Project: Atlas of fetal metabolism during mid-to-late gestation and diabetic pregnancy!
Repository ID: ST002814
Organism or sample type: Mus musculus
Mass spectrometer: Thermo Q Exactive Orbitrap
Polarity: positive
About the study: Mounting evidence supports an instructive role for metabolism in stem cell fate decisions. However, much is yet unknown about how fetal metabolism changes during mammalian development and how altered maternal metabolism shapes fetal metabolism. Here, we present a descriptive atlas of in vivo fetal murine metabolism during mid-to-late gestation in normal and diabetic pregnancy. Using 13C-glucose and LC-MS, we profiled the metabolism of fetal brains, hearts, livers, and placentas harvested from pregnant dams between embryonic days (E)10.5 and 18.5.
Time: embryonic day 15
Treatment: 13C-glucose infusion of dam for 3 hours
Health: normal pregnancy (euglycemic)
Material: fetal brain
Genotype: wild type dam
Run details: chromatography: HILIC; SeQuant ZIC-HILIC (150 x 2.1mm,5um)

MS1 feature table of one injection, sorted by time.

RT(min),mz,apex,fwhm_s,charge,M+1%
22.96,545.997,1.8e4,23,-,-
22.96,194.153,1.8e4,23,-,-
22.96,162.112,1.7e4,27,-,-
22.96,230.210,1.7e4,20,-,-
22.96,327.077,1.7e4,17,-,-
22.96,144.138,1.6e4,30,-,-
22.96,226.179,1.5e4,27,-,-
22.96,212.078,1.5e4,44,-,-
22.96,242.211,1.5e4,20,-,-
22.96,193.158,1.4e4,23,-,-
22.96,184.133,1.4e4,33,-,-
22.96,262.237,1.4e4,20,-,-
22.96,284.196,1.3e4,33,-,-
22.96,388.210,1.3e4,20,-,-
22.96,201.184,1.2e4,17,-,-
22.96,209.060,1.2e4,20,-,-
22.96,253.190,1.2e4,17,-,-
22.96,223.180,1.2e4,13,-,-
22.96,370.980,1.1e4,37,-,-
22.96,170.153,1.1e4,30,-,-
22.96,208.169,1.0e4,13,-,-
22.96,190.143,1.0e4,237,-,-
22.96,270.242,1.0e4,17,-,-
22.96,331.200,9.8e3,17,-,-
22.96,209.189,9.8e3,20,-,-
22.96,268.189,8.1e3,13,-,-
23.01,236.073,1.2e5,27,1,10
23.01,249.195,1.2e5,20,1,15
23.01,256.262,1.1e5,17,1,17
23.01,181.133,5.0e4,20,-,-
23.01,210.185,4.2e4,20,-,-
23.01,172.169,4.2e4,23,-,-
23.01,219.047,3.7e4,23,-,-
23.01,151.086,3.6e4,23,-,-
23.01,188.957,3.1e4,23,-,-
23.01,190.957,3.1e4,30,-,-
23.01,180.101,2.6e4,23,-,-
23.01,227.211,2.3e4,30,-,-
23.01,242.247,2.2e4,17,-,-
23.01,284.294,2.0e4,20,-,-
23.01,226.122,1.9e4,17,-,-
23.01,230.117,1.9e4,20,-,-
23.01,165.102,1.8e4,23,-,-
23.01,433.355,1.7e4,20,-,-
23.01,156.138,1.5e4,30,-,-
23.01,234.185,1.4e4,23,-,-
23.01,174.148,1.3e4,30,-,-
23.01,154.122,1.3e4,27,-,-
23.01,119.085,1.2e4,27,-,-
23.01,421.172,1.1e4,30,-,-
23.01,247.179,1.1e4,13,-,-
23.01,400.886,9.0e3,56,-,-
23.01,209.153,8.7e3,30,-,-
23.01,122.096,8.7e3,24,-,-
23.01,396.914,8.4e3,71,-,-
23.01,135.116,8.3e3,20,-,-
23.01,166.122,8.2e3,24,-,-
23.06,169.133,7.5e4,30,-,-
23.06,236.200,2.6e4,13,-,-
23.06,162.091,1.8e4,23,-,-
23.06,179.117,9.5e3,24,-,-
23.12,220.132,1.1e5,16,-,-
23.12,202.122,1.0e5,16,-,-
23.12,181.169,2.2e4,13,-,-
23.12,132.076,1.6e4,110,-,-
23.12,250.190,8.2e3,17,-,-
23.18,158.096,3.7e4,20,-,-
23.18,226.158,2.2e4,17,-,-
23.18,313.320,9.3e3,17,-,-
23.18,219.148,7.9e3,64,-,-
23.23,218.211,7.0e4,20,1,15
23.23,122.060,5.1e4,24,-,-
23.23,144.080,2.5e4,17,-,-
23.23,195.112,1.4e4,27,-,-
23.23,234.090,7.1e3,25,-,-
23.23,198.127,6.2e3,14,-,-
23.23,217.081,6.1e3,154,-,-
23.23,137.070,4.8e3,17,-,-
23.29,184.169,2.0e4,37,-,-
23.29,138.066,1.9e4,45,-,-
23.29,198.055,1.2e4,21,-,-
23.29,642.600,5.8e3,36,-,-
23.29,196.016,4.8e3,18,-,-
23.35,147.055,6.2e3,21,-,-
23.41,190.143,4.2e3,119,-,-
23.41,179.106,3.7e3,25,-,-
23.47,181.996,9.7e3,143,-,-
23.47,216.978,7.0e3,154,-,-
23.47,258.278,4.5e3,32,-,-
23.53,186.952,1.5e4,157,-,-
23.53,308.090,1.1e4,114,-,-
23.53,202.963,9.9e3,143,-,-
23.53,151.032,5.9e3,14,-,-
23.53,216.941,4.3e3,58,-,-
23.59,200.967,2.3e4,174,-,-
23.59,270.314,9.1e3,47,-,-
23.65,147.076,1.5e4,127,-,-
23.65,298.345,7.1e3,43,-,-
23.71,180.981,1.8e4,135,-,-
23.71,391.959,7.7e3,182,-,-
23.71,212.024,6.3e3,137,-,-
23.71,170.997,5.3e3,86,-,-
23.77,212.179,1.9e4,61,-,-
23.77,366.072,5.3e3,101,-,-
23.77,166.965,4.1e3,25,-,-
23.83,242.283,2.5e4,54,1,17
23.83,210.028,1.4e4,147,-,-
23.83,169.001,1.3e4,125,-,-
23.83,164.970,9.6e3,135,-,-
23.83,188.947,5.7e3,111,-,-
23.83,210.929,4.9e3,101,-,-
23.89,193.001,1.0e5,143,1,6
23.89,178.986,4.9e4,146,-,-
23.89,214.252,1.9e4,68,-,-
23.89,214.983,1.8e4,165,-,-
23.89,207.017,1.5e4,126,-,-
23.89,196.012,1.5e4,139,-,-
23.89,181.014,5.0e3,83,-,-
23.95,198.007,6.1e3,119,-,-
23.95,89.071,4.2e3,22,-,-
23.95,139.987,4.2e3,58,-,-
24.01,230.130,4.7e3,32,-,-
24.01,170.081,3.5e3,33,-,-
24.14,209.012,6.2e3,101,-,-
24.19,196.994,5.4e3,112,-,-
24.19,322.035,4.9e3,69,-,-
24.19,183.992,4.0e3,36,-,-
24.25,194.153,1.1e4,54,-,-
24.25,183.017,4.7e3,58,-,-
24.25,215.157,4.5e3,72,-,-
24.31,244.262,5.5e3,40,-,-
24.37,82.053,4.4e3,29,-,-
24.37,129.091,3.8e3,25,-,-
24.37,319.165,3.6e3,25,-,-
24.43,154.990,3.2e4,115,-,-
24.43,213.094,1.4e4,50,-,-
24.43,196.016,1.0e4,157,-,-
24.43,156.990,6.7e3,83,-,-
24.43,294.132,4.0e3,36,-,-
24.50,212.115,9.6e3,68,-,-
24.55,138.054,4.2e3,122,-,-
24.62,171.120,6.0e3,76,-,-
24.62,267.171,3.5e3,32,-,-
24.62,162.091,3.5e3,32,-,-
24.68,179.106,4.9e3,68,-,-
24.68,177.085,4.8e3,146,-,-
24.68,241.179,4.6e3,86,-,-
24.68,177.148,4.4e3,126,-,-
24.73,260.148,4.2e3,69,-,-
24.73,243.137,3.8e3,32,-,-
24.80,212.071,7.7e3,43,-,-
24.80,257.098,4.9e3,104,-,-
24.85,212.177,3.8e4,159,-,-
24.85,117.091,4.7e3,83,-,-
24.85,226.122,4.3e3,32,-,-
24.91,212.059,2.1e4,14,-,-
24.91,409.243,6.4e3,165,-,-
24.91,258.278,6.1e3,57,-,-
24.98,195.137,4.8e3,196,-,-
24.98,324.143,4.5e3,87,-,-
25.10,212.076,8.5e3,65,-,-
25.10,171.120,7.6e3,32,-,-
25.10,323.168,5.2e3,188,-,-
25.10,468.387,4.5e3,61,-,-
25.10,298.273,4.2e3,143,-,-
25.10,344.226,4.0e3,32,-,-
25.15,137.024,4.8e3,140,-,-
25.15,319.165,4.4e3,46,-,-
25.22,212.078,5.6e3,21,-,-
25.22,408.367,4.6e3,161,-,-
25.22,225.195,4.6e3,43,-,-
25.22,140.070,4.2e3,101,-,-
25.27,215.157,4.1e3,28,-,-
25.33,171.105,6.2e3,53,-,-
25.33,245.210,4.5e3,72,-,-
25.39,230.247,6.0e4,43,1,15
25.39,134.081,4.3e3,32,-,-
25.45,208.154,4.9e3,176,-,-
25.45,224.091,4.5e3,101,-,-
25.45,294.132,4.4e3,53,-,-
25.57,371.314,4.5e3,110,-,-
25.63,304.298,1.3e4,57,-,-
25.75,268.153,4.9e3,39,-,-
25.75,119.085,4.7e3,39,-,-
25.81,138.091,4.2e3,60,-,-
25.86,171.054,5.7e3,18,-,-
25.92,202.216,2.5e4,42,-,-
25.92,315.148,5.4e3,32,-,-
25.92,167.081,4.2e3,42,-,-
25.92,81.017,3.9e3,32,-,-
25.98,228.268,8.9e3,88,-,-
25.98,229.126,5.1e3,78,-,-
25.98,224.091,4.1e3,38,-,-
26.04,490.978,7.3e3,42,-,-
26.04,341.217,6.0e3,148,-,-
26.04,294.132,4.5e3,77,-,-
26.04,179.106,4.1e3,74,-,-
26.04,139.086,4.0e3,49,-,-
26.04,331.172,3.9e3,32,-,-
26.10,142.026,5.1e3,60,-,-
